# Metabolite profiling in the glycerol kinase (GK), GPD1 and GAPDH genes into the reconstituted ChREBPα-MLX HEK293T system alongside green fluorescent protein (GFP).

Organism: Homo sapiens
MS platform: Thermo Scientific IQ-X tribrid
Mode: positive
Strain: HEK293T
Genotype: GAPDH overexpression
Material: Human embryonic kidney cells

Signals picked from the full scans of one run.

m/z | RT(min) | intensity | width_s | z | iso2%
969.057 | 10.31 | 1.2e5 | 6 | - | -
234.077 | 10.31 | 1.1e5 | 9 | - | -
162.076 | 10.31 | 1.1e5 | 16 | - | -
161.129 | 10.31 | 1.1e5 | 9 | - | -
250.988 | 10.31 | 1.0e5 | 8 | - | -
87.044 | 10.31 | 1.0e5 | 6 | - | -
163.133 | 10.31 | 9.9e4 | 8 | - | -
789.078 | 10.31 | 9.6e4 | 11 | - | -
400.245 | 10.31 | 9.6e4 | 6 | - | -
279.159 | 10.31 | 9.2e4 | 8 | - | -
155.154 | 10.31 | 9.1e4 | 8 | - | -
173.092 | 10.31 | 8.7e4 | 14 | - | -
117.102 | 10.31 | 8.7e4 | 11 | - | -
182.081 | 10.31 | 8.6e4 | 13 | - | -
969.481 | 10.31 | 8.3e4 | 9 | - | -
365.208 | 10.31 | 8.1e4 | 8 | - | -
92.037 | 10.31 | 8.0e4 | 57 | - | -
114.068 | 10.31 | 7.8e4 | 9 | - | -
127.087 | 10.31 | 7.7e4 | 11 | - | -
97.076 | 10.31 | 7.4e4 | 6 | - | -
149.024 | 10.31 | 7.2e4 | 74 | - | -
122.081 | 10.31 | 7.1e4 | 13 | - | -
137.071 | 10.31 | 7.0e4 | 8 | - | -
170.093 | 10.31 | 7.0e4 | 6 | - | -
84.081 | 10.31 | 7.0e4 | 6 | - | -
123.964 | 10.31 | 7.0e4 | 6 | - | -
325.212 | 10.31 | 6.9e4 | 6 | - | -
145.134 | 10.31 | 6.9e4 | 6 | - | -
150.059 | 10.31 | 6.8e4 | 23 | - | -
144.102 | 10.31 | 6.7e4 | 9 | - | -
151.097 | 10.31 | 6.7e4 | 66 | - | -
346.048 | 10.31 | 6.4e4 | 5 | - | -
251.175 | 10.31 | 6.3e4 | 11 | - | -
257.150 | 10.31 | 6.3e4 | 33 | - | -
209.165 | 10.31 | 6.0e4 | 20 | - | -
135.102 | 10.31 | 5.9e4 | 6 | - | -
152.047 | 10.31 | 5.9e4 | 6 | - | -
131.086 | 10.31 | 5.7e4 | 8 | - | -
165.114 | 10.31 | 5.7e4 | 57 | - | -
113.071 | 10.31 | 5.6e4 | 84 | - | -
166.098 | 10.31 | 5.6e4 | 60 | - | -
239.149 | 10.31 | 5.6e4 | 8 | - | -
224.128 | 10.31 | 5.5e4 | 9 | - | -
100.039 | 10.31 | 5.3e4 | 33 | - | -
307.202 | 10.31 | 5.3e4 | 9 | - | -
97.040 | 10.31 | 5.3e4 | 52 | - | -
110.027 | 10.31 | 5.2e4 | 31 | - | -
114.091 | 10.31 | 5.2e4 | 8 | - | -
153.066 | 10.31 | 5.2e4 | 13 | - | -
143.118 | 10.31 | 5.1e4 | 8 | - | -
206.118 | 10.31 | 5.1e4 | 6 | - | -
244.191 | 10.31 | 4.9e4 | 6 | - | -
131.082 | 10.31 | 4.9e4 | 66 | - | -
185.092 | 10.31 | 4.9e4 | 63 | - | -
155.082 | 10.31 | 4.7e4 | 6 | - | -
80.050 | 10.31 | 4.7e4 | 6 | - | -
313.144 | 10.31 | 4.5e4 | 11 | - | -
169.134 | 10.31 | 4.1e4 | 17 | - | -
201.160 | 10.31 | 4.1e4 | 16 | - | -
199.181 | 10.33 | 5.8e5 | 58 | 1 | -
132.102 | 10.33 | 5.8e5 | 8 | - | -
74.096 | 10.33 | 5.4e5 | 8 | - | -
144.982 | 10.33 | 5.1e5 | 50 | - | -
289.238 | 10.33 | 5.0e5 | 8 | 1 | -
83.060 | 10.33 | 4.9e5 | 8 | - | -
90.091 | 10.33 | 4.5e5 | 6 | - | -
188.176 | 10.33 | 4.3e5 | 8 | 1 | -
162.113 | 10.33 | 4.2e5 | 6 | - | -
88.112 | 10.33 | 4.2e5 | 8 | 1 | -
99.055 | 10.33 | 4.0e5 | 8 | - | -
208.170 | 10.33 | 3.5e5 | 11 | 1 | -
88.076 | 10.33 | 3.1e5 | 8 | - | -
168.066 | 10.33 | 2.8e5 | 17 | 1 | -
129.066 | 10.33 | 2.8e5 | 11 | - | -
204.123 | 10.33 | 2.7e5 | 6 | - | -
86.060 | 10.33 | 2.6e5 | 13 | - | -
102.055 | 10.33 | 2.6e5 | 38 | - | -
125.071 | 10.33 | 2.6e5 | 19 | - | -
194.118 | 10.33 | 2.4e5 | 17 | - | -
70.065 | 10.33 | 2.4e5 | 6 | - | -
247.094 | 10.33 | 2.4e5 | 8 | - | -
202.180 | 10.33 | 2.1e5 | 11 | - | -
150.055 | 10.33 | 1.8e5 | 17 | - | -
306.264 | 10.33 | 1.6e5 | 6 | 1 | -
101.071 | 10.33 | 1.6e5 | 6 | - | -
158.154 | 10.33 | 1.6e5 | 57 | - | -
167.082 | 10.33 | 1.6e5 | 19 | - | -
146.081 | 10.33 | 1.6e5 | 13 | - | -
383.129 | 10.33 | 1.4e5 | 6 | - | -
250.082 | 10.33 | 1.4e5 | 8 | - | -
117.066 | 10.33 | 1.4e5 | 8 | - | -
72.081 | 10.33 | 1.3e5 | 8 | - | -
207.124 | 10.33 | 1.2e5 | 13 | - | -
187.127 | 10.33 | 1.1e5 | 73 | - | -
111.055 | 10.33 | 1.1e5 | 13 | - | -
241.155 | 10.33 | 1.0e5 | 11 | - | -
146.118 | 10.33 | 1.0e5 | 8 | - | -
226.144 | 10.33 | 1.0e5 | 17 | - | -
121.966 | 10.33 | 9.9e4 | 70 | - | -
84.044 | 10.33 | 9.6e4 | 60 | - | -
